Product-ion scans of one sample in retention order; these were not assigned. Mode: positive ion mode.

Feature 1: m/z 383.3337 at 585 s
m/z Intensity
383.3301 999
366.2646 986
301.1418 549
279.0939 107
366.2127 30
157.1033 24
354.3810 22
366.1938 21
365.1021 20
354.2542 20
349.2248 19
205.0089 19
176.0220 19
247.2383 17
366.3761 17
81.0704 17
337.2147 16
149.0231 16
102.1291 16
104.9936 16
337.2303 16
219.0580 15
194.0334 14
365.3435 14
354.3584 14
177.1658 14
115.0767 14
121.0952 13

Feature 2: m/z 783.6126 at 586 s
m/z Intensity
301.1418 999
783.6104 643
478.3902 160
579.2944 127
579.5381 89
391.2880 41
300.1921 11

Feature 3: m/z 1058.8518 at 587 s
m/z Intensity
1058.8530 999
966.7549 300
783.6097 281
184.0721 79
301.1412 37
621.4901 33
783.7368 22
623.5055 19
478.3884 19
579.2906 17
966.8749 12
966.9292 8
579.5483 6
695.5180 6
579.5192 5

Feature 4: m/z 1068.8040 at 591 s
m/z Intensity
1068.7958 999
792.7085 543
792.5573 266
651.5361 254
521.4584 200
723.5392 107
754.6925 66
549.4858 59
547.4708 53
519.4393 40
695.5111 33
495.4430 25
493.4205 24
1051.7910 22
535.4733 21
575.5040 21
449.3395 18
734.5794 16
509.4597 16
1009.6736 13
311.2448 12
385.2743 11
523.4723 10
577.5307 8
533.4612 7
285.2394 7
757.7719 6
551.5015 6

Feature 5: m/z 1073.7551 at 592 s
m/z Intensity
1068.7987 999
1073.7549 719
792.7090 180
723.5347 115
792.5537 87
651.5377 78
521.4571 54
695.5018 29
754.6953 21
1068.6283 16
1009.6839 14
1068.9316 13
549.4847 12

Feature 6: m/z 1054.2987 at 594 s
m/z Intensity
1054.3009 999
413.2668 361
803.5462 201
355.0690 106
429.0887 62
803.7625 60
503.1081 50
299.0627 44
239.0944 30
743.4649 26
803.6768 25
577.1293 17
359.0300 14
803.8192 11
1037.2646 11
295.1032 11
415.0345 11
369.1233 10
373.0791 8
301.1422 6
743.6232 6
225.0408 6

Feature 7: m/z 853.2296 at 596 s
m/z Intensity
818.7281 999
780.7076 604
853.2396 476
547.4714 449
683.6017 299
700.4984 206
509.4634 166
521.4583 162
700.6230 145
535.4648 138
413.3087 123
780.7603 108
818.6467 105
352.3662 102
548.7692 101
523.4748 100
507.4348 87
745.6176 86
818.8118 81
577.5190 76
700.4482 74
700.5323 72
612.8856 71
311.2604 68
549.7712 66
780.5593 65
760.5814 63
537.4905 60

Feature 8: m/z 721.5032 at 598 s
m/z Intensity
149.0234 999
121.0281 117
59.0627 19
580.5344 15
451.2242 13

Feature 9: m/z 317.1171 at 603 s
m/z Intensity
128.9535 999
88.1109 206

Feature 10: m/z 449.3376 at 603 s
m/z Intensity
59.0636 999
383.3330 336
449.3371 312
301.1427 285
384.3343 175
367.2704 91
302.1502 71
384.2931 35
317.1177 25
317.1885 24
383.1499 17
175.1314 14
383.2375 14
384.2316 11

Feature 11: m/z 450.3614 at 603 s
m/z Intensity
59.0632 999
383.3312 682
301.1446 577
384.3341 524
367.2687 299
60.0639 124
302.1454 119
302.1617 54
383.2950 46
60.0870 45
60.0790 40
383.1337 40
88.1127 30
317.1885 28
149.0264 25
383.1566 25
317.1109 20
102.1347 19
384.1762 19
382.1601 19
366.2057 18
191.1257 18
384.2863 12
383.2494 12
383.2779 12
367.2413 12
317.1289 11
317.1717 11

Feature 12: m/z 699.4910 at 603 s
m/z Intensity
699.4914 999
601.5171 228
449.3387 219
579.5364 180
383.3321 171
301.1407 120
450.3443 102
384.3342 71
367.2675 50
302.1459 30
384.2990 19
450.3965 17
429.2325 16
681.6798 15
450.2165 12
449.2555 9
120.9642 9
447.2623 8
300.1898 7
449.2136 7
367.2990 7
429.3243 6
697.4731 6
350.3285 6
233.1817 6
384.2240 6
383.2560 6
175.1347 5

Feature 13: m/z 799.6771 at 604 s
m/z Intensity
799.6811 999
699.4966 254
768.6966 243
768.5593 96
579.5359 72
495.4410 65
699.6609 62
627.5377 57
601.5140 55
523.4705 49
551.4995 33
768.7684 27
467.4134 20
449.3381 19
391.2847 18
392.2914 15
797.1300 10
151.0760 10
768.4474 10
450.3340 9
653.5369 8
301.1428 8
699.5802 7
341.3016 7
509.4646 7
149.0244 6
383.3283 6
751.6512 6

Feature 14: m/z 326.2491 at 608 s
m/z Intensity
309.2296 999
59.0517 450
88.1142 331
285.1697 277
175.1351 219
303.1844 184
117.0922 123
89.1167 55
225.1942 50
195.1451 47
309.1864 44
308.2582 44
165.1036 43
251.1857 40
229.1050 38
57.0359 38
199.0257 35
193.1460 35
183.1036 34
102.1306 34
155.0326 31
133.0967 29
73.0330 28
239.1391 26
133.9815 19
173.0436 18
249.1809 13
60.0893 13

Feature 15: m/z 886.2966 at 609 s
m/z Intensity
886.2971 999
581.8369 450
613.8940 247
846.7596 63
582.8408 45
580.8301 44
614.8967 22
612.8860 20
575.5049 14
573.4908 13
825.6993 13
549.4897 10
883.4741 7

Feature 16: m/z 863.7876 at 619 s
m/z Intensity
848.7720 999
575.5034 652
551.5037 291
549.4859 254
577.5168 220
603.5361 43
59.0631 23

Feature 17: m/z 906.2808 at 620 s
m/z Intensity
898.7869 999
577.5194 241
906.2900 228
625.5119 177
881.7622 90
551.5031 74
599.5023 58
313.2731 20
287.2384 15
339.2894 12
899.3105 11

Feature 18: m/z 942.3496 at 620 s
m/z Intensity
898.7794 999
906.3038 720
906.7485 335
577.5162 151
625.5215 110
881.7522 62
551.5047 37
905.7593 33
906.8556 27
906.6630 25
599.4911 24
599.5162 21
906.5626 20
881.7919 19
906.5129 17
617.8966 11
612.8819 10

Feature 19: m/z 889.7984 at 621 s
m/z Intensity
874.7883 999
575.5035 425
601.5194 378
577.5203 349
889.8010 99
603.5375 66
857.7562 62
551.5060 22
263.2386 10

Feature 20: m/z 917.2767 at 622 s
m/z Intensity
612.8844 999
613.8907 832
611.8795 307
614.8970 254
914.4230 62
610.9293 45
615.5185 33
615.8990 30

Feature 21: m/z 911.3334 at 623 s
m/z Intensity
879.7421 999
607.8535 940
608.8590 798
606.8472 752
609.8652 652
610.8715 475
611.8780 383
612.8842 203
613.8892 80
605.8412 61
908.3959 37

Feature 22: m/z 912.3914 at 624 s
m/z Intensity
608.8604 999
607.8535 888
609.8657 855
610.8724 651
611.8789 470
612.8848 285
606.8489 219
613.8902 121
879.7426 46
909.3983 30
605.8441 16

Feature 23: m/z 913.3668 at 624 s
m/z Intensity
609.8663 999
608.8596 918
610.8719 826
611.8779 589
612.8853 377
607.8550 210
613.8902 161
910.4078 34
614.8922 23
606.8453 17

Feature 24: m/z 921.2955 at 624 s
m/z Intensity
921.3035 999
615.8970 210
616.9003 201
614.8943 134
913.3257 110
609.8681 95
608.8631 81
610.8755 80
611.8808 62
613.8914 57
612.8868 42
918.3696 18
632.8531 10
633.8594 10
617.9019 8
607.8541 8

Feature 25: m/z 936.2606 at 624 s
m/z Intensity
921.3007 999
936.2635 173
615.8997 162
616.9030 149
614.8977 97
613.8898 35
633.8619 13
611.8807 13
632.8560 13
612.8862 12

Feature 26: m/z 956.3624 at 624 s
m/z Intensity
956.3623 999
921.2997 650
936.2628 323
59.0635 83
615.8948 77
616.8990 76
614.8956 34
613.8971 10

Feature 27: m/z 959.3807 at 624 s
m/z Intensity
959.3792 999
956.3641 255
921.3026 106
59.0634 75
936.2672 52
956.7825 10
615.9000 7
616.9034 6
611.8800 5
614.8985 5

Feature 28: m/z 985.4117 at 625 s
m/z Intensity
959.3818 999
985.4075 518
956.3503 122
88.1128 51
921.3011 32
936.2682 17

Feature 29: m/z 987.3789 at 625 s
m/z Intensity
985.4108 999
959.3832 862
88.1136 301
956.3625 89
921.2993 45
611.8815 23
985.2653 21
89.0725 19
929.7529 18
612.8835 18

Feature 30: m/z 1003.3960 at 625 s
m/z Intensity
987.4240 999
921.2893 172
985.4052 152
959.3846 126
102.1293 19
918.2868 17
987.7195 11

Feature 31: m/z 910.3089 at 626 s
m/z Intensity
910.3032 999
606.8467 165
607.8541 156
608.8602 130
605.8400 128
609.8652 108
610.8726 85
611.8734 64
612.8843 32
613.8860 12
604.8397 11
725.5468 8
907.3913 6

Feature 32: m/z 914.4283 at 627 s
m/z Intensity
610.8732 999
609.8661 885
611.8785 753
612.8846 422
613.8903 177
910.3045 138
608.8607 111
911.4099 29
607.8566 27
614.8943 25
606.8492 25
605.8419 19

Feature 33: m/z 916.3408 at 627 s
m/z Intensity
916.3391 999
611.8794 451
612.8862 410
613.8920 163
610.8740 60
914.3292 37
614.8932 21
609.8672 20
913.4150 12

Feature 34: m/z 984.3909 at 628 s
m/z Intensity
916.3415 999
611.8790 608
612.8856 564
613.8934 209
984.4031 61
610.8735 59
614.8992 27

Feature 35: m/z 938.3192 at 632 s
m/z Intensity
929.7591 999
938.3237 337
856.7426 62
926.8152 60
930.3599 22
593.5537 14

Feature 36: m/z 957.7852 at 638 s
m/z Intensity
957.7911 999
931.7761 614
943.8475 439
902.8208 341
944.3768 198
603.5319 63
601.5162 39
629.5587 34
640.9186 31
641.9255 24
605.5569 17
579.5405 17
642.9345 14
639.9053 11
608.8548 11
885.7847 10
931.9011 10
643.9406 9
943.6438 8
610.8839 8
885.8119 7
607.8679 7
943.3618 7
645.9411 7
609.8585 7

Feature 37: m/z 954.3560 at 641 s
m/z Intensity
907.7752 999
954.3595 714
608.5654 183
609.5724 141
937.8201 86
653.5439 84
652.5401 65
607.5698 60
869.7621 42
681.5837 36
655.5679 28
605.5512 28
651.5313 23
865.5604 17
627.5426 16
311.2393 12
312.2426 11
625.5161 11

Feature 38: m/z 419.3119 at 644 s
m/z Intensity
369.3554 999
143.1535 170
149.0230 160
161.1347 111
147.1159 109
135.1160 106
369.2625 86
352.2424 84
419.3109 66
160.9624 64
143.1160 58
175.1479 51
183.9735 49
266.9811 46
203.1806 46
257.2186 39
287.2589 38
71.0906 36
207.0975 35
369.4421 31
147.1352 30
119.0840 27
165.1635 26
143.1267 24
369.4082 23
163.1520 23
57.0716 23
301.1491 21

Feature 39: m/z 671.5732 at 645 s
m/z Intensity
369.3564 999
671.5641 376
149.0256 197
419.2909 166
419.2421 159
369.2352 150
143.1513 114
369.2812 109
301.1560 109
217.1919 106
161.1342 105
183.9746 73
303.2295 73
419.3163 61
147.1149 58
143.1588 57
369.2595 52
215.1801 44
207.0095 39
193.1941 33
182.9652 32
301.1277 31
301.1350 31
266.9781 29
141.1473 28
133.1042 28
203.1768 26
369.3892 23

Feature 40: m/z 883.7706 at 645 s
m/z Intensity
883.7713 999
577.5193 127
878.8188 126
579.5353 116
605.5507 114
880.9467 11
551.5028 10
599.4995 8
601.5096 8
627.5289 6

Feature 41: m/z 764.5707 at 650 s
m/z Intensity
380.2798 999
130.1582 368
579.5345 334
623.4911 328
149.0261 300
102.1299 154
184.0753 145
279.0919 114
747.8101 106
279.1590 106
512.4531 88
729.5986 79
293.1571 67
293.2501 50
88.1111 46
380.2470 38
205.0886 28
195.1254 27
715.7158 26
623.5316 24

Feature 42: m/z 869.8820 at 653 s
m/z Intensity
581.5428 999
582.5458 817
580.5402 548
579.5377 208
866.8214 89
867.0590 18

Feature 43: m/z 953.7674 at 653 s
m/z Intensity
871.7758 999
873.7830 746
953.7806 659
929.7336 510
929.8437 18
601.5178 18
929.9369 12

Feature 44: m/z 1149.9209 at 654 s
m/z Intensity
871.7754 999
953.7813 330
873.7781 198
1149.9286 161
929.7366 124
953.8949 48
301.1426 22

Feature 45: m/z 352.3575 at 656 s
m/z Intensity
74.0979 999
352.3582 929
335.2059 21
335.2820 20
279.0943 17
59.0635 17
115.0770 17
203.1279 17
87.0443 17
88.1136 15
149.0213 14
59.0512 13
101.0605 12
175.1339 12
335.2358 12
279.1644 10

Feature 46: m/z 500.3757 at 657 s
m/z Intensity
352.3579 999
500.3814 817
352.2466 486
483.3541 368
175.1331 103
233.1759 55
352.2045 54
59.0518 49
335.2095 46
465.2954 44
291.2200 42
117.0910 25
483.4424 24
251.1844 23
309.2293 23
261.1675 21
349.2615 21
415.2701 19
229.0051 19
88.1143 16
301.1336 15
357.1507 15
279.0944 14
352.0979 14
334.1879 14
352.1784 13
102.1290 13
335.2651 13

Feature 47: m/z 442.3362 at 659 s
m/z Intensity
383.3309 999
301.1433 980
384.3355 845
442.3395 483
302.1456 457
425.3104 438
367.2701 364
175.1331 160
384.2959 150
59.0516 82
357.1516 63
233.1715 62
383.1477 52
384.1441 51
88.1138 42
117.0930 42
291.2183 39
384.2314 32
317.1210 29
102.1286 29
297.2275 27
425.2232 26
349.2510 23
383.2776 23
317.1920 22
365.3332 22
317.1739 21
317.1095 21

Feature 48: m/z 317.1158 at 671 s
m/z Intensity
317.1152 999
274.9743 118
292.9919 103
299.1632 52
233.0665 47
128.9533 43
88.1114 37
132.0678 21
203.0428 20
151.0442 17
257.2523 17
250.0124 17
212.9296 16
86.1067 13
147.0745 13
300.2630 12
264.1929 12
240.1658 11
221.0302 11
148.0869 9
102.1262 7
59.0617 6

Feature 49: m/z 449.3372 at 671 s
m/z Intensity
59.0630 999
449.3406 531
317.1136 179
317.1893 97
317.2160 12
257.1426 10
367.2595 10
292.9818 10

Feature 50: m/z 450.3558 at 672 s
m/z Intensity
59.0629 999
317.1163 214
317.1813 123
60.0833 89
60.0672 83
292.9836 52
88.1126 41
149.0258 35
317.1391 26
391.2878 24
299.1665 23
308.0684 23
363.2328 22
226.9936 22
301.1439 22
432.2833 21
367.2346 20
184.9760 16
259.1393 14
316.9695 13
171.1495 13
279.1500 12
433.1465 12
377.1100 11
167.0372 11
367.0261 11
366.2215 11
345.2224 11

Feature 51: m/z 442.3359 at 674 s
m/z Intensity
337.2161 999
425.3127 748
442.3370 652
175.1337 244
59.0513 191
357.1519 112
233.1747 105
337.1024 100
337.2868 87
337.2540 75
88.1145 68
279.0946 61
254.1533 57
117.0931 54
337.0425 43
301.1468 42
251.1872 41
337.1801 38
336.9648 35
337.1568 35
186.9929 34
102.1276 31
57.0349 31
336.8971 28
295.2034 27
250.9899 24
319.3029 24
87.0472 22

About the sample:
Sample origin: Mus musculus
This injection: method: QTOF positive mode; sex: female; material: retinal tissue; time: 1 year old
Dataset: Metabolomics Workbench ST000681 - GNPS - Retinal tissue knockout to study efflux of cholesterol (AGCA1/G1 double KO - TY and LysM cre)
Accession: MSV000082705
